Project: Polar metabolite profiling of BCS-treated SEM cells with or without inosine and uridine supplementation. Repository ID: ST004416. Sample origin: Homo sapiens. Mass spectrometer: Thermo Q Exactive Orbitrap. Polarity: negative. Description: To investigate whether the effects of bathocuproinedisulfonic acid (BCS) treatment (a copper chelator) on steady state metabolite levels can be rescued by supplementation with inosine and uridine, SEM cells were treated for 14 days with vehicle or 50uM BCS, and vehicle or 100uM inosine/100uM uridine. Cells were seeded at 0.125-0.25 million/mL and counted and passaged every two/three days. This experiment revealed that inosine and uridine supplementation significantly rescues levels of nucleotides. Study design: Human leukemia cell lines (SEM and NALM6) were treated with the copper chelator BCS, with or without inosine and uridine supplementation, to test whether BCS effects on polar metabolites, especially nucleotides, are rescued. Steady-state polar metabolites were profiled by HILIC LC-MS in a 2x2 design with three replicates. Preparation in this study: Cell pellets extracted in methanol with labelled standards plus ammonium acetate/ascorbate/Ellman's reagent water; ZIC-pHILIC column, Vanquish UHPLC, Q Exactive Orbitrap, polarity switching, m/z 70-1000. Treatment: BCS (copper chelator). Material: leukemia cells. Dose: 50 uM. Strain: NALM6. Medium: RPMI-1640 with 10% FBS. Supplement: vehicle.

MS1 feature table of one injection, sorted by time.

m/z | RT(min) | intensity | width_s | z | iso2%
454.092 | 11.70 | 7.1e4 | 27 | - | -
306.976 | 11.70 | 6.6e4 | 12 | - | -
344.977 | 11.72 | 1.6e6 | 14 | 1 | -
364.041 | 11.72 | 1.5e6 | 27 | - | -
421.062 | 11.72 | 7.8e5 | 19 | - | -
369.000 | 11.72 | 2.9e5 | 15 | - | -
305.052 | 11.72 | 2.3e5 | 25 | - | -
174.018 | 11.72 | 1.9e5 | 42 | - | -
154.063 | 11.72 | 1.7e5 | 95 | - | -
297.083 | 11.72 | 1.7e5 | 14 | - | -
175.018 | 11.72 | 1.2e5 | 13 | - | -
273.025 | 11.72 | 1.2e5 | 13 | - | -
157.027 | 11.72 | 9.8e4 | 14 | - | -
219.015 | 11.72 | 7.6e4 | 11 | - | -
169.989 | 11.72 | 5.9e4 | 19 | - | -
119.036 | 11.74 | 7.2e4 | 24 | - | -
465.033 | 11.74 | 6.9e4 | 6 | - | -
247.010 | 11.76 | 1.5e6 | 15 | 1 | -
359.026 | 11.76 | 4.5e5 | 14 | - | -
559.097 | 11.76 | 3.4e5 | 20 | - | -
275.013 | 11.76 | 1.4e5 | 25 | - | -
111.021 | 11.76 | 1.0e5 | 40 | - | -
122.992 | 11.78 | 1.2e6 | 6 | - | -
422.066 | 11.78 | 1.5e5 | 14 | - | -
113.001 | 11.78 | 6.3e4 | 8 | - | -
337.041 | 11.80 | 1.9e6 | 15 | 1 | -
497.077 | 11.80 | 1.4e5 | 4 | - | -
286.068 | 11.82 | 8.0e5 | 12 | - | -
481.977 | 11.82 | 3.8e5 | 12 | - | -
484.025 | 11.82 | 2.6e5 | 12 | - | -
219.052 | 11.82 | 1.6e5 | 19 | - | -
87.007 | 11.82 | 1.5e5 | 20 | - | -
171.104 | 11.82 | 1.2e5 | 25 | - | -
134.026 | 11.82 | 8.7e4 | 37 | - | -
402.046 | 11.84 | 6.6e5 | 14 | - | -
485.021 | 11.84 | 3.6e5 | 12 | - | -
263.041 | 11.84 | 3.0e5 | 31 | - | -
242.013 | 11.84 | 1.6e5 | 56 | - | -
469.083 | 11.84 | 1.3e5 | 18 | - | -
85.029 | 11.86 | 1.2e6 | 8 | - | -
365.043 | 11.86 | 3.3e5 | 27 | - | -
345.027 | 11.86 | 3.2e5 | 16 | - | -
189.022 | 11.86 | 2.3e5 | 25 | - | -
199.009 | 11.86 | 2.0e5 | 48 | - | -
458.902 | 11.88 | 1.5e6 | 31 | 1 | 45
98.490 | 11.88 | 3.6e5 | 18 | - | -
200.994 | 11.88 | 3.4e5 | 19 | - | -
511.074 | 11.88 | 3.0e5 | 11 | - | -
326.061 | 11.88 | 2.5e5 | 9 | - | -
153.988 | 11.88 | 2.4e5 | 18 | - | -
188.982 | 11.88 | 1.8e5 | 7 | - | -
172.959 | 11.88 | 1.7e5 | 47 | - | -
503.946 | 11.88 | 1.5e5 | 14 | - | -
197.911 | 11.90 | 1.2e6 | 18 | - | -
107.992 | 11.90 | 6.2e5 | 16 | - | -
109.008 | 11.90 | 2.7e5 | 11 | - | -
173.006 | 11.90 | 2.5e5 | 15 | - | -
568.982 | 11.90 | 2.4e5 | 12 | - | -
126.987 | 11.90 | 2.4e5 | 19 | - | -
394.951 | 11.90 | 2.3e5 | 13 | - | -
335.062 | 11.90 | 2.2e5 | 59 | - | -
131.000 | 11.90 | 1.3e5 | 34 | - | -
198.061 | 11.91 | 1.8e6 | 22 | - | -
198.000 | 11.91 | 1.7e6 | 14 | 1 | -
168.985 | 11.91 | 1.2e6 | 32 | - | -
197.974 | 11.91 | 1.1e6 | 16 | - | -
135.988 | 11.91 | 9.4e5 | 21 | - | -
197.967 | 11.91 | 7.1e5 | 11 | - | -
291.036 | 11.91 | 3.4e5 | 38 | - | -
373.022 | 11.91 | 2.8e5 | 21 | - | -
396.970 | 11.91 | 2.7e5 | 104 | - | -
156.005 | 11.91 | 2.7e5 | 12 | - | -
213.988 | 11.91 | 2.0e5 | 11 | - | -
201.982 | 11.91 | 1.8e5 | 26 | - | -
123.988 | 11.91 | 1.4e5 | 15 | - | -
96.009 | 11.91 | 1.3e5 | 92 | - | -
151.982 | 11.91 | 1.2e5 | 20 | - | -
138.987 | 11.93 | 9.0e5 | 20 | - | -
99.009 | 11.93 | 8.7e5 | 41 | - | -
153.985 | 11.93 | 2.4e5 | 12 | - | -
85.029 | 11.95 | 1.4e6 | 11 | - | -
319.031 | 11.95 | 1.4e6 | 20 | 1 | -
219.969 | 11.95 | 7.1e5 | 21 | - | -
167.990 | 11.95 | 6.3e5 | 23 | - | -
73.029 | 11.95 | 2.7e5 | 14 | - | -
247.046 | 11.95 | 2.1e5 | 15 | - | -
184.980 | 11.95 | 1.8e5 | 25 | - | -
112.005 | 11.95 | 1.7e5 | 58 | - | -
154.982 | 11.95 | 1.6e5 | 71 | - | -
124.988 | 11.95 | 1.2e5 | 22 | - | -
420.047 | 11.97 | 2.5e5 | 14 | - | -
96.004 | 11.97 | 2.3e5 | 16 | - | -
95.014 | 11.97 | 2.3e5 | 8 | - | -
94.996 | 11.97 | 1.4e5 | 21 | - | -
339.057 | 11.99 | 1.4e6 | 16 | - | -
136.995 | 11.99 | 1.2e6 | 21 | - | -
461.057 | 11.99 | 9.2e5 | 13 | 1 | -
421.043 | 11.99 | 8.8e5 | 13 | - | -
267.072 | 11.99 | 4.4e5 | 13 | - | -
76.970 | 11.99 | 4.3e5 | 351 | - | -
288.036 | 11.99 | 2.6e5 | 15 | - | -
357.027 | 11.99 | 2.2e5 | 18 | - | -
256.236 | 11.99 | 2.2e5 | 32 | - | -
219.015 | 11.99 | 1.9e5 | 16 | - | -
125.000 | 11.99 | 1.9e5 | 16 | - | -
197.003 | 11.99 | 1.4e5 | 25 | - | -
425.073 | 11.99 | 1.2e5 | 7 | - | -
139.995 | 12.01 | 6.6e5 | 20 | - | -
125.008 | 12.01 | 4.1e5 | 21 | - | -
418.962 | 12.01 | 3.4e5 | 16 | - | -
449.057 | 12.01 | 3.3e5 | 19 | - | -
422.087 | 12.01 | 3.3e5 | 11 | - | -
153.948 | 12.01 | 2.5e5 | 18 | - | -
502.877 | 12.01 | 2.3e5 | 6 | - | -
154.050 | 12.01 | 2.1e5 | 14 | - | -
317.936 | 12.01 | 2.1e5 | 21 | - | -
233.030 | 12.01 | 1.9e5 | 8 | - | -
131.036 | 12.01 | 1.8e5 | 26 | - | -
116.037 | 12.01 | 1.3e5 | 24 | - | -
115.078 | 12.01 | 1.2e5 | 18 | - | -
198.064 | 12.03 | 1.1e6 | 13 | - | -
214.986 | 12.03 | 6.4e5 | 37 | - | -
110.001 | 12.03 | 2.4e5 | 22 | - | -
504.876 | 12.03 | 2.3e5 | 9 | - | -
251.041 | 12.03 | 2.0e5 | 11 | - | -
213.977 | 12.03 | 1.9e5 | 20 | - | -
287.041 | 12.03 | 1.7e5 | 11 | - | -
426.022 | 12.03 | 1.2e5 | 15 | - | -
96.970 | 12.05 | 9.7e5 | 120 | - | -
259.046 | 12.05 | 5.9e5 | 20 | - | -
383.046 | 12.05 | 4.1e5 | 20 | - | -
340.060 | 12.05 | 2.2e5 | 7 | - | -
257.031 | 12.05 | 2.2e5 | 21 | - | -
297.883 | 12.05 | 2.1e5 | 65 | - | -
152.998 | 12.05 | 1.9e5 | 9 | - | -
154.008 | 12.05 | 1.8e5 | 16 | - | -
433.062 | 12.05 | 1.4e5 | 9 | - | -
168.013 | 12.05 | 1.1e5 | 18 | - | -
80.965 | 12.07 | 1.1e6 | 46 | - | -
153.992 | 12.07 | 6.5e5 | 13 | - | -
215.978 | 12.07 | 4.9e5 | 28 | - | -
301.020 | 12.07 | 1.2e5 | 15 | - | -
417.048 | 12.07 | 1.1e5 | 8 | - | -
130.089 | 12.07 | 1.0e5 | 69 | - | -
189.041 | 12.09 | 1.7e5 | 12 | - | -
170.996 | 12.09 | 1.4e5 | 19 | - | -
153.021 | 12.09 | 1.3e5 | 52 | - | -
238.979 | 12.09 | 1.2e5 | 26 | - | -
375.038 | 12.09 | 1.0e5 | 12 | - | -
219.052 | 12.11 | 1.4e5 | 11 | - | -
236.998 | 12.11 | 1.3e5 | 15 | - | -
131.000 | 12.11 | 8.2e4 | 15 | - | -
197.970 | 12.13 | 3.5e5 | 5 | - | -
477.069 | 12.13 | 2.1e5 | 12 | - | -
305.052 | 12.13 | 1.9e5 | 9 | - | -
378.048 | 12.13 | 1.7e5 | 8 | - | -
216.910 | 12.13 | 1.5e5 | 12 | - | -
188.983 | 12.13 | 1.4e5 | 30 | - | -
263.475 | 12.13 | 1.2e5 | 28 | - | -
151.982 | 12.13 | 1.2e5 | 17 | - | -
405.067 | 12.13 | 8.7e4 | 13 | - | -
307.031 | 12.15 | 2.3e5 | 14 | - | -
351.057 | 12.15 | 1.3e5 | 14 | - | -
168.031 | 12.15 | 7.7e4 | 48 | - | -
259.961 | 12.15 | 7.1e4 | 12 | - | -
217.018 | 12.17 | 1.2e5 | 39 | - | -
185.113 | 12.17 | 1.1e5 | 17 | - | -
193.009 | 12.17 | 9.6e4 | 15 | - | -
88.040 | 12.17 | 8.0e4 | 88 | - | -
98.956 | 12.17 | 7.7e4 | 34 | - | -
365.975 | 12.17 | 7.4e4 | 8 | - | -
277.056 | 12.19 | 2.0e5 | 40 | - | -
154.063 | 12.19 | 1.6e5 | 46 | - | -
78.959 | 12.19 | 1.4e5 | 11 | - | -
431.047 | 12.19 | 1.4e5 | 25 | - | -
286.919 | 12.19 | 1.2e5 | 20 | - | -
214.981 | 12.19 | 7.4e4 | 15 | - | -
143.036 | 12.19 | 4.6e4 | 11 | - | -
261.025 | 12.21 | 4.9e5 | 22 | - | -
539.069 | 12.21 | 3.3e5 | 19 | - | -
512.955 | 12.21 | 2.8e5 | 24 | - | -
516.965 | 12.21 | 1.1e5 | 26 | - | -
193.036 | 12.21 | 7.9e4 | 14 | - | -
74.994 | 12.21 | 6.6e4 | 81 | - | -
243.015 | 12.21 | 5.8e4 | 40 | - | -
182.994 | 12.21 | 5.4e4 | 12 | - | -
341.073 | 12.23 | 3.0e5 | 15 | - | -
134.995 | 12.23 | 1.7e5 | 26 | - | -
391.052 | 12.23 | 8.8e4 | 31 | - | -
144.031 | 12.23 | 7.3e4 | 13 | - | -
229.987 | 12.23 | 7.3e4 | 69 | - | -
384.050 | 12.23 | 5.9e4 | 8 | - | -
138.966 | 12.23 | 5.6e4 | 12 | - | -
258.985 | 12.25 | 9.7e4 | 19 | - | -
121.042 | 12.25 | 6.9e4 | 99 | - | -
407.083 | 12.25 | 6.3e4 | 17 | - | -
533.078 | 12.25 | 6.2e4 | 36 | - | -
164.036 | 12.25 | 5.3e4 | 44 | - | -
429.058 | 12.27 | 1.5e5 | 30 | - | -
297.083 | 12.27 | 8.7e4 | 13 | - | -
428.933 | 12.27 | 8.4e4 | 49 | - | -
175.035 | 12.27 | 7.1e4 | 15 | - | -
336.327 | 12.27 | 6.9e4 | 58 | - | -
309.010 | 12.27 | 4.9e4 | 7 | - | -
87.009 | 12.29 | 7.6e5 | 40 | - | -
172.026 | 12.29 | 5.0e5 | 30 | - | -
474.897 | 12.29 | 1.6e5 | 25 | - | -
262.028 | 12.29 | 7.5e4 | 15 | - | -
393.049 | 12.29 | 5.2e4 | 33 | - | -
128.037 | 12.31 | 1.6e6 | 9 | - | -
216.015 | 12.31 | 1.6e6 | 25 | - | -
323.062 | 12.31 | 1.5e5 | 17 | - | -
293.015 | 12.31 | 1.4e5 | 24 | - | -
437.057 | 12.31 | 9.5e4 | 13 | - | -
124.005 | 12.31 | 7.3e4 | 18 | - | -
265.056 | 12.31 | 7.2e4 | 40 | - | -
92.027 | 12.31 | 6.0e4 | 68 | - | -
171.001 | 12.31 | 4.5e4 | 114 | - | -
158.995 | 12.33 | 1.6e5 | 15 | - | -
315.995 | 12.33 | 1.4e5 | 27 | - | -
513.958 | 12.33 | 6.6e4 | 20 | - | -
136.005 | 12.33 | 5.9e4 | 125 | - | -
166.045 | 12.33 | 5.6e4 | 92 | - | -
131.084 | 12.35 | 9.7e4 | 13 | - | -
116.989 | 12.35 | 9.0e4 | 11 | - | -
497.078 | 12.35 | 5.5e4 | 21 | - | -
129.094 | 12.35 | 4.8e4 | 15 | - | -
288.917 | 12.35 | 4.5e4 | 15 | - | -
490.874 | 12.35 | 3.8e4 | 14 | - | -
80.965 | 12.37 | 9.7e5 | 8 | - | -
467.048 | 12.37 | 1.8e5 | 32 | - | -
135.021 | 12.37 | 5.7e4 | 91 | - | -
578.902 | 12.37 | 4.9e4 | 15 | - | -
211.002 | 12.37 | 3.6e4 | 9 | - | -
426.937 | 12.39 | 5.5e5 | 52 | 1 | -
565.934 | 12.39 | 1.4e5 | 26 | - | -
381.031 | 12.39 | 1.2e5 | 14 | - | -
495.080 | 12.39 | 1.2e5 | 34 | - | -
272.471 | 12.39 | 1.1e5 | 23 | - | -
309.046 | 12.39 | 9.9e4 | 33 | - | -
579.028 | 12.39 | 7.1e4 | 12 | - | -
398.957 | 12.39 | 5.4e4 | 12 | - | -
244.987 | 12.39 | 3.8e4 | 11 | - | -
321.046 | 12.41 | 2.9e5 | 21 | 1 | -
440.071 | 12.41 | 1.3e5 | 14 | - | -
387.057 | 12.41 | 1.2e5 | 15 | - | -
146.995 | 12.41 | 8.2e4 | 20 | - | -
394.992 | 12.41 | 8.0e4 | 281 | - | -
546.953 | 12.41 | 7.9e4 | 17 | - | -
240.052 | 12.41 | 7.7e4 | 33 | - | -
379.052 | 12.41 | 7.4e4 | 15 | - | -
365.994 | 12.41 | 6.4e4 | 14 | - | -
80.012 | 12.41 | 6.4e4 | 30 | - | -
371.026 | 12.41 | 5.8e4 | 27 | - | -
361.041 | 12.43 | 1.2e6 | 17 | - | -
451.073 | 12.43 | 3.1e5 | 37 | - | -
141.021 | 12.43 | 2.1e5 | 63 | - | -
353.036 | 12.43 | 1.5e5 | 17 | - | -
155.019 | 12.43 | 1.2e5 | 77 | - | -
505.064 | 12.43 | 8.7e4 | 27 | - | -
532.968 | 12.43 | 8.0e4 | 14 | - | -
175.034 | 12.43 | 7.3e4 | 18 | - | -
531.027 | 12.43 | 7.1e4 | 25 | - | -
398.017 | 12.43 | 6.1e4 | 20 | - | -
279.036 | 12.43 | 5.8e4 | 44 | - | -
80.965 | 12.45 | 8.3e5 | 7 | - | -
271.473 | 12.45 | 7.9e5 | 20 | 2 | -
426.057 | 12.45 | 7.7e5 | 38 | - | -
442.017 | 12.45 | 2.5e5 | 26 | - | -
463.986 | 12.45 | 1.1e5 | 19 | - | -
268.046 | 12.45 | 7.7e4 | 25 | - | -
175.017 | 12.45 | 7.5e4 | 25 | - | -
538.086 | 12.45 | 6.2e4 | 43 | - | -
181.993 | 12.45 | 6.0e4 | 83 | - | -
390.037 | 12.47 | 2.7e5 | 41 | - | -
515.088 | 12.47 | 2.1e5 | 26 | 1 | -
584.092 | 12.47 | 8.7e4 | 43 | - | -
180.031 | 12.47 | 6.2e4 | 50 | - | -
513.016 | 12.47 | 5.0e4 | 20 | - | -
116.961 | 12.47 | 4.5e4 | 9 | - | -
478.073 | 12.47 | 4.3e4 | 7 | - | -
391.033 | 12.49 | 8.5e5 | 50 | - | -
408.047 | 12.49 | 7.1e5 | 27 | - | -
78.959 | 12.49 | 1.6e5 | 12 | - | -
375.105 | 12.49 | 7.8e4 | 10 | - | -
476.072 | 12.49 | 5.8e4 | 11 | - | -
127.053 | 12.49 | 3.1e4 | 5 | - | -
295.885 | 12.51 | 2.1e5 | 114 | - | -
356.026 | 12.51 | 8.6e4 | 21 | - | -
288.950 | 12.51 | 6.7e4 | 8 | - | -
123.903 | 12.51 | 4.6e4 | 11 | - | -
343.031 | 12.51 | 4.0e4 | 8 | - | -
154.013 | 12.51 | 3.9e4 | 7 | - | -
395.046 | 12.51 | 3.7e4 | 14 | - | -
345.058 | 12.53 | 2.7e5 | 14 | - | -
272.992 | 12.53 | 3.9e4 | 11 | - | -
349.041 | 12.55 | 1.2e6 | 20 | 1 | -
187.997 | 12.55 | 1.0e5 | 14 | - | -
493.064 | 12.55 | 9.8e4 | 43 | - | -
541.085 | 12.55 | 8.8e4 | 33 | - | -
200.009 | 12.55 | 5.2e4 | 44 | - | -
469.084 | 12.55 | 4.9e4 | 15 | - | -
663.912 | 12.55 | 4.6e4 | 14 | - | -
153.993 | 12.55 | 4.3e4 | 15 | - | -
184.026 | 12.55 | 3.6e4 | 6 | - | -
397.043 | 12.57 | 1.0e5 | 33 | - | -
585.076 | 12.57 | 8.5e4 | 25 | - | -
341.015 | 12.59 | 7.7e4 | 20 | - | -
112.042 | 12.59 | 5.2e4 | 49 | - | -
146.026 | 12.59 | 4.2e4 | 12 | - | -
289.020 | 12.61 | 6.1e5 | 21 | 1 | -
231.015 | 12.61 | 4.0e5 | 19 | - | -
159.031 | 12.61 | 3.4e5 | 19 | 1 | -
503.981 | 12.61 | 2.4e5 | 33 | - | -
396.970 | 12.61 | 1.6e5 | 18 | - | -
226.030 | 12.61 | 1.3e5 | 12 | - | -
335.026 | 12.61 | 1.1e5 | 30 | - | -
313.997 | 12.61 | 6.0e4 | 11 | - | -
509.059 | 12.61 | 5.8e4 | 49 | - | -
439.073 | 12.61 | 3.9e4 | 18 | - | -
187.026 | 12.62 | 2.1e5 | 24 | - | -
258.025 | 12.62 | 9.4e4 | 23 | - | -
175.018 | 12.62 | 7.1e4 | 41 | - | -
140.000 | 12.62 | 5.5e4 | 31 | - | -
102.020 | 12.62 | 4.1e4 | 14 | - | -
99.009 | 12.64 | 7.3e5 | 27 | - | -
169.015 | 12.64 | 3.8e5 | 18 | - | -
388.945 | 12.64 | 1.2e5 | 121 | - | -
449.039 | 12.64 | 1.0e5 | 27 | - | -
557.081 | 12.64 | 7.2e4 | 30 | - | -
189.012 | 12.64 | 6.1e4 | 10 | - | -
184.962 | 12.64 | 5.4e4 | 33 | - | -
94.030 | 12.64 | 4.5e4 | 43 | - | -
245.030 | 12.66 | 5.1e5 | 19 | - | -
157.015 | 12.66 | 3.3e5 | 26 | - | -
453.067 | 12.66 | 1.5e5 | 13 | - | -
347.043 | 12.66 | 1.3e5 | 19 | - | -
208.977 | 12.66 | 1.3e5 | 13 | - | -
490.874 | 12.66 | 5.1e4 | 18 | - | -
393.068 | 12.66 | 5.1e4 | 18 | - | -
186.042 | 12.66 | 4.9e4 | 24 | - | -
143.036 | 12.66 | 4.6e4 | 17 | - | -
155.036 | 12.66 | 4.3e4 | 12 | - | -
229.959 | 12.68 | 1.3e6 | 39 | 1 | -
303.036 | 12.68 | 5.1e5 | 18 | - | -
219.015 | 12.68 | 3.4e5 | 18 | - | -
199.009 | 12.68 | 3.1e5 | 106 | - | -
378.037 | 12.68 | 2.0e5 | 17 | - | -
185.970 | 12.68 | 1.8e5 | 36 | - | -
205.000 | 12.68 | 1.6e5 | 21 | - | -
138.969 | 12.68 | 1.1e5 | 26 | - | -
255.015 | 12.68 | 6.9e4 | 23 | - | -
466.975 | 12.68 | 6.8e4 | 16 | - | -
259.977 | 12.68 | 5.8e4 | 59 | - | -
504.984 | 12.68 | 5.6e4 | 7 | - | -
119.036 | 12.68 | 5.3e4 | 108 | - | -
297.047 | 12.68 | 4.4e4 | 8 | - | -
156.003 | 12.68 | 4.3e4 | 8 | - | -
403.052 | 12.68 | 3.9e4 | 29 | - | -
379.033 | 12.70 | 7.5e5 | 16 | 1 | -
285.025 | 12.70 | 2.5e5 | 20 | - | -
139.005 | 12.70 | 1.5e5 | 24 | - | -
167.000 | 12.70 | 1.4e5 | 23 | - | -
286.972 | 12.70 | 8.9e4 | 18 | - | -
199.026 | 12.70 | 6.7e4 | 43 | - | -
288.975 | 12.70 | 6.4e4 | 18 | - | -
451.000 | 12.70 | 4.9e4 | 7 | - | -
86.758 | 12.70 | 3.9e4 | 11 | - | -
185.010 | 12.72 | 1.9e5 | 23 | - | -
210.987 | 12.72 | 7.6e4 | 20 | - | -
82.961 | 12.72 | 5.4e4 | 150 | - | -
97.029 | 12.72 | 3.9e4 | 6 | - | -
143.000 | 12.74 | 8.5e5 | 29 | 1 | -
231.051 | 12.74 | 1.8e5 | 21 | - | -
231.955 | 12.74 | 1.5e5 | 27 | - | -
347.004 | 12.74 | 1.4e5 | 18 | - | -
249.025 | 12.74 | 8.1e4 | 20 | - | -
198.017 | 12.74 | 6.4e4 | 11 | - | -
304.039 | 12.74 | 6.4e4 | 17 | - | -
241.036 | 12.74 | 6.2e4 | 29 | - | -
225.004 | 12.74 | 5.2e4 | 8 | - | -
169.989 | 12.74 | 4.1e4 | 37 | - | -
316.031 | 12.74 | 4.0e4 | 18 | - | -
154.966 | 12.74 | 3.6e4 | 15 | - | -
124.989 | 12.76 | 3.7e5 | 13 | - | -
347.008 | 12.76 | 1.2e5 | 13 | - | -
265.020 | 12.76 | 9.9e4 | 41 | - | -
369.008 | 12.76 | 8.9e4 | 19 | - | -
424.054 | 12.76 | 8.6e4 | 43 | - | -
235.010 | 12.76 | 7.1e4 | 14 | - | -
346.042 | 12.76 | 6.0e4 | 18 | - | -
132.032 | 12.76 | 4.8e4 | 62 | - | -
212.003 | 12.76 | 3.9e4 | 8 | - | -
244.988 | 12.76 | 3.9e4 | 11 | - | -
584.977 | 12.78 | 9.8e4 | 29 | - | -
567.065 | 12.78 | 8.8e4 | 39 | - | -
361.023 | 12.78 | 6.9e4 | 37 | - | -
318.047 | 12.78 | 3.7e4 | 14 | - | -
204.031 | 12.78 | 3.5e4 | 8 | - | -
128.037 | 12.80 | 1.4e6 | 14 | - | -
